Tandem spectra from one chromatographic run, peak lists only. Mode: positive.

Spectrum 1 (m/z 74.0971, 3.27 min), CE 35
strong (>30%): 74.0971
medium (5-30%): 56.0503
weak (<5%): 72.0453

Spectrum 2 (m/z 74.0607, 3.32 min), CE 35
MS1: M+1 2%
strong (>30%): 74.0608
medium (5-30%): 56.0504

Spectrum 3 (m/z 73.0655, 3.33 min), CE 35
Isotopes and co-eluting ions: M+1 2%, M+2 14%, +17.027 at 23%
strong (>30%): 73.0655 55.0551
medium (5-30%): 56.0504 53.0032
weak (<5%): 57.0581 50.6558

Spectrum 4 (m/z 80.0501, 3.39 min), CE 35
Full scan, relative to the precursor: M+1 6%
strong (>30%): 80.0501
weak (<5%): 53.0395 63.9986

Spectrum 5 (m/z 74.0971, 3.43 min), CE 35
strong (>30%): 74.0971
medium (5-30%): 56.0504

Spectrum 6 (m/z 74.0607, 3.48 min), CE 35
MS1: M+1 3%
strong (>30%): 74.0608
medium (5-30%): 56.0504

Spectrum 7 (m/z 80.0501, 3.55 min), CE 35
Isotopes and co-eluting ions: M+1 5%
strong (>30%): 80.0501
weak (<5%): 53.0395 63.9986

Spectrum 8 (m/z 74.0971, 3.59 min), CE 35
strong (>30%): 74.0971
medium (5-30%): 56.0504

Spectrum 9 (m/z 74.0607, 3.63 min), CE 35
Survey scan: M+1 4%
strong (>30%): 74.0608
medium (5-30%): 56.0504

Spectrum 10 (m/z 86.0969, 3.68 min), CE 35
strong (>30%): 69.0342 69.0706 86.0970

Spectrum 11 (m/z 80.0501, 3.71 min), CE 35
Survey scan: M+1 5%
strong (>30%): 80.0501
weak (<5%): 53.0395 63.9985

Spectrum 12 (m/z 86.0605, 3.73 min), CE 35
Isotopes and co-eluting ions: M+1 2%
strong (>30%): 86.0606
medium (5-30%): 69.0342
weak (<5%): 69.0706 57.0456 58.0660

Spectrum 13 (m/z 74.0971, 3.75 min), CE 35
strong (>30%): 74.0971
medium (5-30%): 56.0504

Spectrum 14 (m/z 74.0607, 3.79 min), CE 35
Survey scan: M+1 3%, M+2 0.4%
strong (>30%): 74.0608
medium (5-30%): 56.0504

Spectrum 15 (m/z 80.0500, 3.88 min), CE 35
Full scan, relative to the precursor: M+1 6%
strong (>30%): 80.0501
weak (<5%): 53.0394 63.9985

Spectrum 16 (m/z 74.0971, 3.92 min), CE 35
strong (>30%): 74.0971
weak (<5%): 56.0503

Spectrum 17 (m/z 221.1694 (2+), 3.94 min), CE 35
strong (>30%): 102.0916 58.0660 123.1169 221.1695 258.1698
medium (5-30%): 81.0704 62.0608 171.1253 302.1950 140.1431 380.2792 84.0814 259.1734 202.1071

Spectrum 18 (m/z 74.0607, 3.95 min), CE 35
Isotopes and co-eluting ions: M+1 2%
strong (>30%): 74.0607
medium (5-30%): 56.0503
weak (<5%): 52.0668

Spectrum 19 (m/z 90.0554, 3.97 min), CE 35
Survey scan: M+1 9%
strong (>30%): 72.0814 90.0554
medium (5-30%): 72.0452
weak (<5%): 70.0658

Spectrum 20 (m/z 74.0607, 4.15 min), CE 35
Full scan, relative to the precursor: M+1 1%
strong (>30%): 74.0608
weak (<5%): 56.0503

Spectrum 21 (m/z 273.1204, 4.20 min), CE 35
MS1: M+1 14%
strong (>30%): 136.0618
medium (5-30%): 137.0656 273.1205
weak (<5%): 138.0679

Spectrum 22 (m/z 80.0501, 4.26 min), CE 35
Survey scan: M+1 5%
strong (>30%): 80.0501
weak (<5%): 53.0394 63.9986

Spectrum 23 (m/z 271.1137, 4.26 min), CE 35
strong (>30%): 136.0617
medium (5-30%): 137.0654
weak (<5%): 138.0686 271.1138 139.0718

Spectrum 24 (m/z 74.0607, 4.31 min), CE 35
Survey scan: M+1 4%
strong (>30%): 74.0607
weak (<5%): 56.0503

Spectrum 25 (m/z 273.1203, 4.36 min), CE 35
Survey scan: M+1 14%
strong (>30%): 136.0618
medium (5-30%): 273.1204 137.0654
weak (<5%): 138.0680

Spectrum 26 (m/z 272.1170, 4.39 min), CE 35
strong (>30%): 136.0617
medium (5-30%): 137.0654
weak (<5%): 138.0680 272.1172

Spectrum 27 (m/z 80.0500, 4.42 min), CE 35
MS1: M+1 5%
strong (>30%): 80.0501
weak (<5%): 63.9985 53.0395

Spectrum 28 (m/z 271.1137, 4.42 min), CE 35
strong (>30%): 136.0618
medium (5-30%): 137.0655
weak (<5%): 138.0686 271.1135 139.0719

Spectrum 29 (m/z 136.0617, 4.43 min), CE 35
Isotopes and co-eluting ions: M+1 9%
strong (>30%): 136.0618
weak (<5%): 119.0353

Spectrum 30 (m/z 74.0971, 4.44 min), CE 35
strong (>30%): 74.0971
medium (5-30%): 56.0504

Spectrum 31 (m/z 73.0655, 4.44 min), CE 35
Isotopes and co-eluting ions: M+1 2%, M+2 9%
strong (>30%): 55.0551 73.0655
medium (5-30%): 57.0582 57.2158 58.4506 58.8084
weak (<5%): 54.3611

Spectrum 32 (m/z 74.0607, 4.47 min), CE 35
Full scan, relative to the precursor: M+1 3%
strong (>30%): 74.0608
weak (<5%): 56.0504

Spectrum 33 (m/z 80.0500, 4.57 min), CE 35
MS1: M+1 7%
strong (>30%): 80.0501
weak (<5%): 53.0395 63.9987 61.0115

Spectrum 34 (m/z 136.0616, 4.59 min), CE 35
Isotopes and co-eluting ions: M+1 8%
strong (>30%): 136.0617
weak (<5%): 119.0353

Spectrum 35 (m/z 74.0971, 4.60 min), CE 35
strong (>30%): 74.0971
weak (<5%): 56.0504

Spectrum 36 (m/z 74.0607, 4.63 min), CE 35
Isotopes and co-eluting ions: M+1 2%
strong (>30%): 74.0607
weak (<5%): 56.0503 60.8918

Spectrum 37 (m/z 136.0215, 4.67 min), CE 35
strong (>30%): 136.0215
medium (5-30%): 119.0354

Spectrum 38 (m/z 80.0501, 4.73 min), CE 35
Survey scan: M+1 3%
strong (>30%): 80.0501
weak (<5%): 63.9986 53.0394

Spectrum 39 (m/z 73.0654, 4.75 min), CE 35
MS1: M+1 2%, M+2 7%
strong (>30%): 55.0551 73.0655
medium (5-30%): 57.0582 56.0504 56.0585
weak (<5%): 54.5346 53.3605 53.0030 53.3143

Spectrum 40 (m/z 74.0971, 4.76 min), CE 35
strong (>30%): 74.0971
medium (5-30%): 56.0503
weak (<5%): 57.0344

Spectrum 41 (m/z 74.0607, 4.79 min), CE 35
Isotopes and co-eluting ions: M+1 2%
strong (>30%): 74.0607
medium (5-30%): 56.0504
weak (<5%): 57.0344

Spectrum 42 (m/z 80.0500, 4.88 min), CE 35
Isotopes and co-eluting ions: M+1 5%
strong (>30%): 80.0501
weak (<5%): 63.9985 53.0395 61.0114

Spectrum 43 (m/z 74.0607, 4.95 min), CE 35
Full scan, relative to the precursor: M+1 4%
strong (>30%): 74.0607
medium (5-30%): 56.0504 57.0344

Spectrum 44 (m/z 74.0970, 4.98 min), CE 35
strong (>30%): 74.0971
medium (5-30%): 56.0503 57.0343
weak (<5%): 67.0957

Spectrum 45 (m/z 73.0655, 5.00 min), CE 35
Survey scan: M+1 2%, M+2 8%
strong (>30%): 55.0551 73.0656
medium (5-30%): 57.0581 56.0503
weak (<5%): 55.4668 61.1948

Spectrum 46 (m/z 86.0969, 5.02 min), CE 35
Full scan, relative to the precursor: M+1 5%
strong (>30%): 86.0970 69.0706
weak (<5%): 57.0583 55.9475 65.8987

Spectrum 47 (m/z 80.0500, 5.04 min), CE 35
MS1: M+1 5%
strong (>30%): 80.0501
weak (<5%): 63.9986 53.0394 61.0115

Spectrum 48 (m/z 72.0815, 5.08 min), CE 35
strong (>30%): 55.0551 72.0815
medium (5-30%): 57.0582
weak (<5%): 53.0396 56.0504 55.0187

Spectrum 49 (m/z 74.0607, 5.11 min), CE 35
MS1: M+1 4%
strong (>30%): 74.0608
weak (<5%): 56.0504

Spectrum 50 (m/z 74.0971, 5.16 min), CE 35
strong (>30%): 74.0971
medium (5-30%): 56.0503

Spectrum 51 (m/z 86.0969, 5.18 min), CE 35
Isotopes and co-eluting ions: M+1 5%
strong (>30%): 86.0970
medium (5-30%): 69.0706
weak (<5%): 60.5396 57.0583 55.7332

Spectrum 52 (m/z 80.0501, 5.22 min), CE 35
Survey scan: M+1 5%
strong (>30%): 80.0501
weak (<5%): 53.0395 63.9986 61.0115

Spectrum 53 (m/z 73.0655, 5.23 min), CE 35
strong (>30%): 55.0552 73.0655
medium (5-30%): 57.0582 53.0032 56.0504
weak (<5%): 55.6582 68.3460 56.0587 68.6995 59.0473 55.6908

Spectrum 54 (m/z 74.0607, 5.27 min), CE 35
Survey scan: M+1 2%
strong (>30%): 74.0608
weak (<5%): 56.0504

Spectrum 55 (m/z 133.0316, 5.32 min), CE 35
strong (>30%): 86.0970
medium (5-30%): 87.1002

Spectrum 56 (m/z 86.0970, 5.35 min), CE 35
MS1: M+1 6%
strong (>30%): 86.0970 69.0707
medium (5-30%): 57.0581
weak (<5%): 53.0029

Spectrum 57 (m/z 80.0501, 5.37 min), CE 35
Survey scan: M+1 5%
strong (>30%): 80.0501
weak (<5%): 53.0395 63.9986 61.0115

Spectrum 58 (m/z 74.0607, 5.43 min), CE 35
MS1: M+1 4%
strong (>30%): 74.0608
weak (<5%): 56.0504

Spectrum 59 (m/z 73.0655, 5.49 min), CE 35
strong (>30%): 73.0655 55.0551
medium (5-30%): 53.0031 57.0582 55.0187
weak (<5%): 56.0585 52.9118 56.0504 70.7354

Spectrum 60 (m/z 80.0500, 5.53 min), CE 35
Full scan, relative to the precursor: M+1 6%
strong (>30%): 80.0501
weak (<5%): 53.0394 63.9986

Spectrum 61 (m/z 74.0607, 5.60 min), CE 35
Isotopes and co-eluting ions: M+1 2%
strong (>30%): 74.0607
weak (<5%): 56.0504

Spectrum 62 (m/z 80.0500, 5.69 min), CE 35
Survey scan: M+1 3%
strong (>30%): 80.0501
weak (<5%): 63.9985 53.0394

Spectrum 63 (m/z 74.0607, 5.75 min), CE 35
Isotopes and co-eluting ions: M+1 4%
strong (>30%): 74.0607
weak (<5%): 56.0503

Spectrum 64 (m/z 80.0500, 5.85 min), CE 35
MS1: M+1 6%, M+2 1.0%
strong (>30%): 80.0501
weak (<5%): 53.0395 63.9985

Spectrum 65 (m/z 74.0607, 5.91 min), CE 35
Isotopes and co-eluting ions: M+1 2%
strong (>30%): 74.0608
weak (<5%): 56.0504

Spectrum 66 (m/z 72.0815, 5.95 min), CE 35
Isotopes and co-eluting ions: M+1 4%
strong (>30%): 55.0551 72.0815
medium (5-30%): 57.0582
weak (<5%): 56.0504 53.0395

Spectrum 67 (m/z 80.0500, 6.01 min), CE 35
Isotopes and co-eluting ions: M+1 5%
strong (>30%): 80.0501
weak (<5%): 63.9985 53.0393 61.0115

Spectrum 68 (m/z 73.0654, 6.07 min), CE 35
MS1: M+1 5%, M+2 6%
strong (>30%): 55.0551
medium (5-30%): 57.0581 73.0655 56.0585
weak (<5%): 56.0503 53.0395

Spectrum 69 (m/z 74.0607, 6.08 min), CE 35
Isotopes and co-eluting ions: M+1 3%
strong (>30%): 74.0608
weak (<5%): 56.0584 56.0504

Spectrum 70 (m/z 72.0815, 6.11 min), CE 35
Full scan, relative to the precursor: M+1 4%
strong (>30%): 55.0551 72.0815
medium (5-30%): 57.0582
weak (<5%): 56.0504 53.0395

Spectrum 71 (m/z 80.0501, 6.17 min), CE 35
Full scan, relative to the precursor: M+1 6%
strong (>30%): 80.0501
weak (<5%): 63.9985 53.0394 61.0115

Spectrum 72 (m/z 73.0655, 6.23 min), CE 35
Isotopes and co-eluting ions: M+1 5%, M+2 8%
strong (>30%): 55.0551
medium (5-30%): 57.0582 56.0585
weak (<5%): 56.0503 73.0656 53.0395

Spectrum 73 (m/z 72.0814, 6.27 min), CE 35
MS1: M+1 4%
strong (>30%): 55.0551 72.0815
medium (5-30%): 57.0582
weak (<5%): 56.0503 53.0395

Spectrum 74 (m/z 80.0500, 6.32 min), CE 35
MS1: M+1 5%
strong (>30%): 80.0501
weak (<5%): 63.9986 53.0394 61.0115

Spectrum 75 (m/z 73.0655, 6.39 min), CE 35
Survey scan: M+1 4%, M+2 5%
strong (>30%): 55.0551
medium (5-30%): 57.0582 56.0585
weak (<5%): 56.0504 53.0395 73.0655

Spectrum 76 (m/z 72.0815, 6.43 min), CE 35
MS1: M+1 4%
strong (>30%): 55.0551 72.0815
medium (5-30%): 57.0582
weak (<5%): 56.0503 53.0395

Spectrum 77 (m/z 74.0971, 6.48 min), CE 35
strong (>30%): 74.0971
medium (5-30%): 56.0585
weak (<5%): 57.0618 58.0616 56.0504 55.0551

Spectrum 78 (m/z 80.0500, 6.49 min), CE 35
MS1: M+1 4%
strong (>30%): 80.0501
weak (<5%): 53.0395 63.9986

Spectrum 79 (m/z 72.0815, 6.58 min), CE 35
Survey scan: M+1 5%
strong (>30%): 55.0551 72.0815
medium (5-30%): 57.0582
weak (<5%): 53.0395 56.0503

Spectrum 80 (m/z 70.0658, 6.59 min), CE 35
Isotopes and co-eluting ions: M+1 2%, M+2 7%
strong (>30%): 70.0659
weak (<5%): 68.0502

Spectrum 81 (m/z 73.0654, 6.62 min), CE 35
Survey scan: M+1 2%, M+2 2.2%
strong (>30%): 55.0551
medium (5-30%): 57.0582 56.0584
weak (<5%): 56.0503 53.0395 73.0655

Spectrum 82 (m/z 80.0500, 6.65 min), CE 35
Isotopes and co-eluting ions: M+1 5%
strong (>30%): 80.0501
weak (<5%): 53.0394 63.9986 61.0115

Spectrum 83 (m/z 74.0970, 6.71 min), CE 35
strong (>30%): 74.0971
medium (5-30%): 56.0584
weak (<5%): 56.0503 57.0621

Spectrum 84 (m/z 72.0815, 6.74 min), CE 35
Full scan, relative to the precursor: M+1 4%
strong (>30%): 55.0551 72.0815
medium (5-30%): 57.0581
weak (<5%): 53.0395 56.0503

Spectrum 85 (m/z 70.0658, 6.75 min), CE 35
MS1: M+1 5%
strong (>30%): 70.0659
weak (<5%): 68.0502

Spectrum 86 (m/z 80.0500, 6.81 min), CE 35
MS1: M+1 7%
strong (>30%): 80.0501
weak (<5%): 53.0395 63.9986

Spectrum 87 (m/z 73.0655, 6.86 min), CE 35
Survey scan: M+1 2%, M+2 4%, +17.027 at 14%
strong (>30%): 55.0551 73.0655
medium (5-30%): 57.0582 56.0584 53.0030
weak (<5%): 56.0504 68.5271 50.7873 56.5136 70.0658

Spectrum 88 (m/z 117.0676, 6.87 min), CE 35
strong (>30%): 70.0658
medium (5-30%): 71.0691
weak (<5%): 72.0815

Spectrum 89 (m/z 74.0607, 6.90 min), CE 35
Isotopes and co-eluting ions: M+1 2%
strong (>30%): 74.0607
weak (<5%): 56.0503

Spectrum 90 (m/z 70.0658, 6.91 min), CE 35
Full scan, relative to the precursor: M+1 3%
strong (>30%): 70.0659
weak (<5%): 68.0502

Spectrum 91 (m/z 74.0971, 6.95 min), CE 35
strong (>30%): 74.0971
weak (<5%): 56.0503

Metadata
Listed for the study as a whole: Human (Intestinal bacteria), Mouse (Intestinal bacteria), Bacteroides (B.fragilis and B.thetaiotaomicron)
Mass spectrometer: Thermo Q-Exactive HF
Run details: treatment: 13C-labelled inulin tracer; time: 24 h; material: microbial cells; method: HILIC-HRMS; sample source: Human feces
Title: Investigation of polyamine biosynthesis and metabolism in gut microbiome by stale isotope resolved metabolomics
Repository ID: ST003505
